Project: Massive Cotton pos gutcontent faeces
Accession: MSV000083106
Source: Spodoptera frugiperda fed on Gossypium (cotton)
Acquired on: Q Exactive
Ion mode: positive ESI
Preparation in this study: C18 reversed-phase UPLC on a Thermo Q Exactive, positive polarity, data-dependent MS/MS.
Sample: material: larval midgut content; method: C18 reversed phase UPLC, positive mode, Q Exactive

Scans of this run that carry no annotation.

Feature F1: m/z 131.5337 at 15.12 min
strong (>30%): 88.0048 78.9995
medium (5-30%): 115.9644 111.0207 100.0146 97.0099
weak (<5%): 116.9722

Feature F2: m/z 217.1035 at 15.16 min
strong (>30%): 217.1050
medium (5-30%): 153.0912 152.9387 133.0338

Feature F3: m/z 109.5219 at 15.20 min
strong (>30%): 87.0046 77.9994

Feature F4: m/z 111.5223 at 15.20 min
strong (>30%): 89.0026 88.0049
medium (5-30%): 98.0079 97.0101 79.9973 78.9996 70.0658

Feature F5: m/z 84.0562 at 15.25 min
strong (>30%): 84.0561 57.0535 56.0502
medium (5-30%): 64.0217
weak (<5%): 79.9628

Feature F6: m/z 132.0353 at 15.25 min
strong (>30%): 89.0026 88.0048
medium (5-30%): 117.9597 115.9643 112.0184 111.0205 98.0077 97.0101 79.9973 78.9996

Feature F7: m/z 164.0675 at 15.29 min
strong (>30%): 100.0248 82.0144
medium (5-30%): 146.0632 141.0509 140.9725 123.0406 118.0353 113.9640

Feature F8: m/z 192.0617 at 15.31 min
strong (>30%): 128.0195 110.0091
medium (5-30%): 151.0355 150.0221 146.0298 100.0249 96.9957 82.0144 78.9852 72.0450

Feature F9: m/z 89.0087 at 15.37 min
strong (>30%): 61.0485 60.0451
medium (5-30%): 72.0815 72.0451

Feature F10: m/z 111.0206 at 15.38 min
strong (>30%): 88.0048 78.9995
medium (5-30%): 97.0099 87.0044 77.9993
weak (<5%): 71.0616

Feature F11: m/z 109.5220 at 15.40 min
strong (>30%): 87.0047 77.9994

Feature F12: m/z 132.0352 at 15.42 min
strong (>30%): 89.0025 88.0048
medium (5-30%): 117.9599 115.9642 112.0183 111.0205 98.0077 97.0101 79.9973 78.9996

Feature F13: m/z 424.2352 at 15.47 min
strong (>30%): 365.1986
medium (5-30%): 406.2260 363.1827 295.1211 231.0528 227.0579 217.0368 213.0419 199.0262 189.0056

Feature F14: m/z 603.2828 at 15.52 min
strong (>30%): 603.2808 335.1237 303.0973
medium (5-30%): 434.1698 374.1492 285.0876 275.1034 268.1553 267.1486 239.1555

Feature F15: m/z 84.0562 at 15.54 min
strong (>30%): 84.0561 57.0535 56.0502
medium (5-30%): 64.9654

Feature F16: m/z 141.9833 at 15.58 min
strong (>30%): 118.9676
medium (5-30%): 141.9834 100.9572 59.9310
weak (<5%): 138.1122 106.0813 100.0508 75.1094 70.0719 69.0523

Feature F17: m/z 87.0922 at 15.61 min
strong (>30%): 87.0922 70.0658
weak (<5%): 59.0611

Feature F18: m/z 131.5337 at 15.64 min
strong (>30%): 88.0048
medium (5-30%): 116.9724 115.9644 111.0205 97.0101 78.9996

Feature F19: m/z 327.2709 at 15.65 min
strong (>30%): 327.2713 95.0165 77.0060
medium (5-30%): 309.2608 118.0321 57.0706
weak (<5%): 277.2164 83.0862 81.0704 69.0705

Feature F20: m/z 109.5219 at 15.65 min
strong (>30%): 87.0046 77.9994
weak (<5%): 86.0070 77.0017

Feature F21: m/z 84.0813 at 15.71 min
strong (>30%): 57.0536 56.0502
medium (5-30%): 84.0813

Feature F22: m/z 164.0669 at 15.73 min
strong (>30%): 100.0248 82.0144
medium (5-30%): 146.0635 141.0510 140.9722 123.0404 122.0712 118.0351 113.9638

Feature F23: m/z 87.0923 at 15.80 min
strong (>30%): 87.0923 70.0658
weak (<5%): 59.0610

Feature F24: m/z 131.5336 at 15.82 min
strong (>30%): 88.0049
medium (5-30%): 115.9645 111.0205 97.0100 78.9996

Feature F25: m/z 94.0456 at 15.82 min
strong (>30%): 71.0298 62.0245
weak (<5%): 80.0351

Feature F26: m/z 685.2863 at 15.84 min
strong (>30%): 653.2609
medium (5-30%): 635.2509 622.2422 604.2307 528.2175 517.2217 516.2137 499.2112 491.2116 489.1905

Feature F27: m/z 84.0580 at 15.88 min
strong (>30%): 84.0561 57.0535 56.0502
weak (<5%): 80.0838 59.9128

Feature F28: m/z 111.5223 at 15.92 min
strong (>30%): 89.0025 88.0049
medium (5-30%): 98.0077 97.0101 79.9973 78.9996 70.0658
weak (<5%): 100.0114 91.0064

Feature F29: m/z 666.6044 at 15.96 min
strong (>30%): 171.0140 153.0034
medium (5-30%): 643.5865 414.3233 391.3061 389.2904 194.0300 155.0193 137.0089
weak (<5%): 121.0139

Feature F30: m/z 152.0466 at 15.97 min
strong (>30%): 111.0207 88.0049
medium (5-30%): 138.9802 133.9749 115.9644 100.0144 97.0100 78.9996
weak (<5%): 91.0091 69.9942

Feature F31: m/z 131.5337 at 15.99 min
strong (>30%): 88.0048
medium (5-30%): 115.9644 111.0206 97.0100 78.9996

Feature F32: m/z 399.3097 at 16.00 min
strong (>30%): 399.3088 167.0557
medium (5-30%): 313.1803 160.0905 159.0087 149.0450
weak (<5%): 392.4040 135.8668

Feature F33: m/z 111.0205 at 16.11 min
strong (>30%): 88.0048
medium (5-30%): 97.0100 87.0046 78.9996 70.0658
weak (<5%): 77.9993

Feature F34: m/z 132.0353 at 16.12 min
strong (>30%): 89.0025 88.0048
medium (5-30%): 117.9596 115.9643 112.0184 111.0208 98.0077 97.0100 79.9972 78.9996

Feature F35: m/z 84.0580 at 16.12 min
strong (>30%): 84.0562 57.0536 56.0502
weak (<5%): 67.0818 57.9461 51.0063

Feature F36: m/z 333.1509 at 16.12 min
strong (>30%): 333.1512
medium (5-30%): 331.1355 329.1200
weak (<5%): 283.1146 281.0988 278.0971 275.0724 241.0523 237.0573 223.0415

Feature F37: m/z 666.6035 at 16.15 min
strong (>30%): 643.5879 391.3060 171.0140 153.0036
medium (5-30%): 194.0300 155.0192 137.0086
weak (<5%): 414.3220 389.2905 121.0139

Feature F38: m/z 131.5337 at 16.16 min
strong (>30%): 88.0048
medium (5-30%): 115.9647 111.0206 97.0103 78.9999
weak (<5%): 116.0858 88.9626

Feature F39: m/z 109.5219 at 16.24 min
strong (>30%): 87.0046 77.9994
weak (<5%): 86.0069 69.0454

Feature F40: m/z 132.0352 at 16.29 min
strong (>30%): 89.0025 88.0048
medium (5-30%): 117.9598 115.9645 111.0205 100.0145 98.0079 97.0100 79.9973 78.9996

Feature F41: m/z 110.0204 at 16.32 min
strong (>30%): 87.0047 77.9994
weak (<5%): 72.9379 69.0455

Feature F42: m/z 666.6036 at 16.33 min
strong (>30%): 643.5876 171.0140 153.0036
medium (5-30%): 391.3059 194.0302 155.0192 137.0086
weak (<5%): 625.5779 389.2899 121.0138

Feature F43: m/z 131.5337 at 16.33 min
strong (>30%): 88.0049 78.9996
medium (5-30%): 115.9643 111.0209 97.0101
weak (<5%): 116.9724 71.0235 59.0680

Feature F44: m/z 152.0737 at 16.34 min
strong (>30%): 111.0206 88.0048
medium (5-30%): 138.9801 133.9748 115.9644 100.0144 97.0100 78.9995
weak (<5%): 91.0092 69.9942

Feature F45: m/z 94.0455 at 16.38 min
strong (>30%): 71.0298 62.0245
weak (<5%): 65.0078

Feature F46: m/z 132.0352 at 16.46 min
strong (>30%): 89.0025 88.0048
medium (5-30%): 117.9599 115.9645 112.0185 111.0209 98.0078 97.0101 79.9973 78.9996

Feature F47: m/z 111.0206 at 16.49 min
strong (>30%): 88.0048 78.9996
medium (5-30%): 97.0100 87.0045 77.9995 70.0658
weak (<5%): 88.9160

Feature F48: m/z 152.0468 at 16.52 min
strong (>30%): 111.0206 88.0048
medium (5-30%): 138.9800 133.9748 115.9643 100.0143 97.0100 78.9995
weak (<5%): 91.0091 69.9942

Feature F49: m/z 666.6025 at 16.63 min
strong (>30%): 643.5865 391.3060 171.0140 153.0035
medium (5-30%): 194.0300 155.0193 137.0084
weak (<5%): 414.3225 389.2908 121.0139

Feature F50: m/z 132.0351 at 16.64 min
strong (>30%): 89.0025 88.0048
medium (5-30%): 117.9597 115.9644 111.0205 100.0143 98.0078 97.0099 79.9973 78.9995

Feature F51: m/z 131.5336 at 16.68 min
strong (>30%): 88.0048 78.9995
medium (5-30%): 115.9645 111.0205 97.0102
weak (<5%): 120.0673 102.0977 100.0143 69.9945

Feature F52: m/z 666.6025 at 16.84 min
strong (>30%): 643.5875 391.3057 171.0140 153.0035
medium (5-30%): 194.0302 155.0192 137.0085 121.0140
weak (<5%): 407.3015 178.0348

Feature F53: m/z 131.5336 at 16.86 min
strong (>30%): 88.0048
medium (5-30%): 116.9722 115.9645 111.0206 105.9004 97.0103 78.9996

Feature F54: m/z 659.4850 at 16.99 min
strong (>30%): 659.4858
medium (5-30%): 381.2613 363.2501
weak (<5%): 497.7183 438.3341 236.0849 209.1146 125.0896 103.8951 89.0474

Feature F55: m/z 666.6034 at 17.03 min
strong (>30%): 391.3061 171.0141 153.0036
medium (5-30%): 643.5880 194.0299 155.0191 137.0085 121.0138
weak (<5%): 414.3215 178.0350

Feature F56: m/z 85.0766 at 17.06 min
strong (>30%): 85.0766
medium (5-30%): 68.0501 58.0658

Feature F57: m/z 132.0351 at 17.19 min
strong (>30%): 89.0026 88.0048
medium (5-30%): 116.9720 115.9642 112.0188 111.0208 100.0143 98.0077 97.0100 78.9996

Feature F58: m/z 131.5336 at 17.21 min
strong (>30%): 88.0048
medium (5-30%): 115.9643 111.0206 100.0142 97.0101 78.9995

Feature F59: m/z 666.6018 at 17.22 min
strong (>30%): 643.5880 391.3059 171.0140 153.0036
medium (5-30%): 194.0300 178.0354 155.0194 137.0087
weak (<5%): 414.3216 389.2904

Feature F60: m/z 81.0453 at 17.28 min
strong (>30%): 81.0453 54.0346
medium (5-30%): 79.0547 70.0873 53.0239
